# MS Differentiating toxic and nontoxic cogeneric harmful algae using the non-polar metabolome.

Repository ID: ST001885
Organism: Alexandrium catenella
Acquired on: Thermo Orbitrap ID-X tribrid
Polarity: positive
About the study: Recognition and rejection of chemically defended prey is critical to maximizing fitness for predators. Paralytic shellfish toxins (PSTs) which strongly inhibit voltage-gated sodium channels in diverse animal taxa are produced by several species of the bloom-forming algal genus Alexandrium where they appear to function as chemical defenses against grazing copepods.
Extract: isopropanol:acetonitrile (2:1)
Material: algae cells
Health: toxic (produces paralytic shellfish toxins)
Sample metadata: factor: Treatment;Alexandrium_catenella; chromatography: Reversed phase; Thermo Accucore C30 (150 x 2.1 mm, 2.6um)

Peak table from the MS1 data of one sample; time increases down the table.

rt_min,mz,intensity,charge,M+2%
8.86,1769.581,5.2e5,-,-
8.87,173.449,2.0e6,-,-
8.87,917.828,1.6e6,1,-
8.87,1766.601,5.0e5,-,-
8.87,906.826,4.5e5,-,-
8.88,551.503,2.6e6,1,-
8.88,1741.558,8.7e5,1,99
8.89,909.810,1.8e6,-,-
8.89,859.774,6.8e5,-,-
8.90,882.790,2.7e6,1,27
8.90,1242.066,1.2e6,-,-
8.90,1851.169,6.4e5,-,-
8.90,1717.550,6.3e5,-,-
8.91,892.816,1.3e6,-,-
8.91,857.887,6.2e5,-,-
8.92,904.833,4.1e6,-,-
8.92,173.448,1.8e6,-,-
8.92,891.812,1.3e6,-,-
8.92,549.488,8.8e5,-,-
8.92,893.836,8.6e5,-,-
8.92,1718.521,6.7e5,-,-
8.92,949.745,5.2e5,-,-
8.93,1688.494,4.0e6,1,76
8.93,908.863,2.2e6,1,-
8.93,1241.063,8.7e5,-,-
8.93,1173.982,6.0e5,-,-
8.93,894.848,3.7e6,1,26
8.93,906.849,3.2e6,1,-
8.93,936.838,1.9e6,1,21
8.93,962.853,8.7e5,1,-
8.93,880.824,7.9e5,-,-
8.93,1498.359,6.2e5,-,-
8.94,1026.849,1.5e6,1,32
8.94,892.833,1.4e6,-,-
8.94,1662.478,6.6e5,1,-
8.94,1068.917,4.6e5,-,-
8.95,829.726,1.4e6,1,21
8.95,923.730,9.0e5,1,-
8.95,1003.852,7.3e5,-,-
8.96,1170.963,2.2e6,1,26
8.96,1120.948,1.2e6,1,-
8.96,1020.917,4.7e5,-,-
8.96,897.731,4.3e5,-,-
8.98,742.650,4.9e5,1,-
8.99,931.773,4.6e5,-,-
9.00,922.786,3.3e6,1,15
9.00,848.771,2.3e6,1,-
9.00,822.755,2.3e6,1,-
9.00,894.754,1.8e6,1,-
9.00,868.739,1.2e6,1,-
9.00,968.770,1.0e6,1,-
9.00,794.724,9.2e5,1,-
9.00,940.739,7.7e5,1,-
9.00,948.802,7.5e5,1,-
9.00,886.692,6.7e5,1,-
9.00,814.619,4.9e5,-,-
9.00,1175.919,4.8e5,1,45
9.00,700.627,4.7e5,1,-
9.00,846.755,4.2e5,1,-
9.00,872.771,4.1e5,1,-
9.00,918.755,4.0e5,-,-
9.00,927.741,3.9e5,1,-
9.03,1161.882,2.4e6,1,27
9.03,1227.005,7.5e5,1,51
9.03,1241.021,6.0e5,1,50
9.04,1201.935,4.8e5,1,42
9.06,1094.932,3.8e6,1,27
9.06,1099.888,1.4e6,1,30
9.06,1165.010,1.0e6,1,26
9.06,890.817,4.2e5,-,-
9.07,1028.864,4.9e5,1,-
9.07,1179.026,4.7e5,1,-
9.08,928.833,2.8e6,1,18
9.08,1196.979,1.8e6,1,37
9.08,912.838,4.3e5,1,24
9.09,983.804,3.9e6,1,25
9.09,1048.927,2.6e6,1,29
9.09,1062.942,1.9e6,1,28
9.09,972.896,1.2e6,1,18
9.09,907.773,1.1e6,1,23
9.09,986.911,9.5e5,1,-
9.09,1006.880,8.1e5,1,17
9.10,1036.927,4.2e6,1,26
9.10,864.802,1.5e6,1,17
9.10,1887.632,7.2e5,1,86
9.10,973.762,5.8e5,1,-
9.10,1913.648,4.7e5,1,-
9.11,1072.948,8.1e5,1,-
9.11,814.734,4.1e5,-,-
9.13,808.776,3.3e6,1,17
9.13,981.868,6.5e5,-,-
9.13,1046.932,6.2e5,1,-
9.13,878.854,6.2e5,1,20
9.13,1020.917,5.2e5,1,-
9.13,892.869,4.8e5,1,-
9.14,813.731,7.1e5,-,-
9.15,782.760,3.0e6,1,14
9.15,862.823,2.9e6,1,17
9.15,1222.995,1.1e6,1,-
9.15,926.817,9.0e5,1,-
9.15,787.715,7.8e5,1,17
9.15,932.901,7.3e5,1,32
9.15,866.854,5.6e5,1,17
9.16,1030.880,3.4e6,1,25
9.16,1096.948,3.1e6,1,25
9.16,852.838,6.7e5,1,18
9.16,1174.994,6.5e5,1,33
9.16,867.778,6.3e5,1,19
9.16,836.807,6.0e5,1,22
9.16,946.917,5.0e5,1,-
9.16,1172.979,4.7e5,1,-
9.16,1219.057,4.6e5,1,44
9.16,1148.979,2.3e6,1,33
9.16,1101.903,1.0e6,1,27
9.16,1153.935,7.9e5,1,38
9.16,1167.026,6.9e5,1,36
9.16,1181.042,4.6e5,1,-
9.16,1035.835,4.1e5,1,30
9.17,1009.820,1.9e6,1,24
9.17,1074.942,1.0e6,1,37
9.17,1088.958,8.1e5,1,34
9.17,1225.009,7.2e5,1,37
9.20,1054.880,1.6e6,1,28
9.21,413.266,1.9e6,1,3
9.21,301.141,7.0e5,-,-
9.23,756.666,9.9e5,1,17
9.23,908.853,5.7e5,-,-
9.24,954.849,1.2e6,1,23
9.24,931.851,8.8e5,-,-
9.24,980.864,6.2e5,-,-
9.25,909.788,3.4e6,1,20
9.25,932.864,9.2e5,1,-
9.25,1249.011,4.5e5,1,-
9.27,988.927,3.9e6,1,24
9.27,1617.449,5.8e5,1,84
9.27,1202.014,5.2e5,1,-
9.28,1765.617,3.9e6,1,81
9.28,907.844,1.5e6,1,17
9.28,1770.571,8.4e5,1,88
9.28,978.849,7.9e5,-,-
9.28,919.844,5.9e5,-,-
9.28,920.864,1.3e6,1,-
9.28,928.833,1.2e6,1,-
9.28,577.519,1.0e6,1,-
9.28,579.535,1.0e6,-,-
9.28,605.550,9.9e5,1,-
9.28,1098.963,9.5e5,1,-
9.28,951.760,9.1e5,-,-
9.28,920.848,7.5e5,-,-
9.28,580.538,7.3e5,-,-
9.28,1251.026,6.7e5,1,40
9.29,934.880,3.0e6,1,-
9.29,910.822,1.4e6,1,24
9.29,173.448,7.6e5,-,-
9.29,900.750,6.7e5,-,-
9.29,1201.011,5.3e5,-,-
9.30,1713.585,2.0e6,1,64
9.30,1269.095,1.1e6,1,35
9.30,1030.880,1.1e6,1,-
9.30,1174.995,6.1e5,1,-
9.30,1022.932,5.1e5,1,-
9.30,361.222,4.4e5,-,-
9.30,549.488,4.3e5,-,-
9.30,961.899,4.0e5,-,-
9.30,1019.748,3.8e5,-,-
9.31,922.880,2.7e6,1,-
9.31,1080.895,2.0e6,1,32
9.31,936.896,1.3e6,1,27
9.31,850.786,1.1e6,-,-
9.31,822.755,5.6e5,-,-
9.31,952.763,5.1e5,-,-
9.31,1718.540,4.7e5,1,78
9.32,173.449,4.5e5,-,-
9.32,1073.951,4.3e5,-,-
9.32,1274.050,3.9e5,-,-
9.33,1074.964,3.2e6,1,26
9.33,1048.948,2.4e6,1,30
9.33,857.757,1.1e6,1,-
9.33,1006.895,9.4e5,1,26
9.33,1079.919,8.4e5,1,-
9.33,899.746,6.9e5,-,-
9.33,806.796,4.9e5,1,-
9.33,1145.042,4.8e5,1,-
9.33,1219.057,3.8e5,-,-
9.34,1053.903,6.7e5,1,-
9.34,1119.026,4.1e5,1,-
9.35,794.681,1.3e6,1,14
9.36,1127.919,1.5e6,1,25
9.36,1153.935,6.9e5,1,-
9.37,1148.979,2.9e6,1,-
9.37,954.849,1.7e6,1,12
9.37,413.266,1.2e6,1,-
9.37,1193.042,9.1e5,1,-
9.37,1020.875,4.7e5,1,32
9.38,1207.057,6.9e5,1,-
9.38,1315.203,4.9e5,1,-
9.39,301.141,4.2e5,1,-
9.40,1100.979,3.7e6,1,24
9.40,1155.950,2.2e6,1,30
9.40,1221.073,1.2e6,1,42
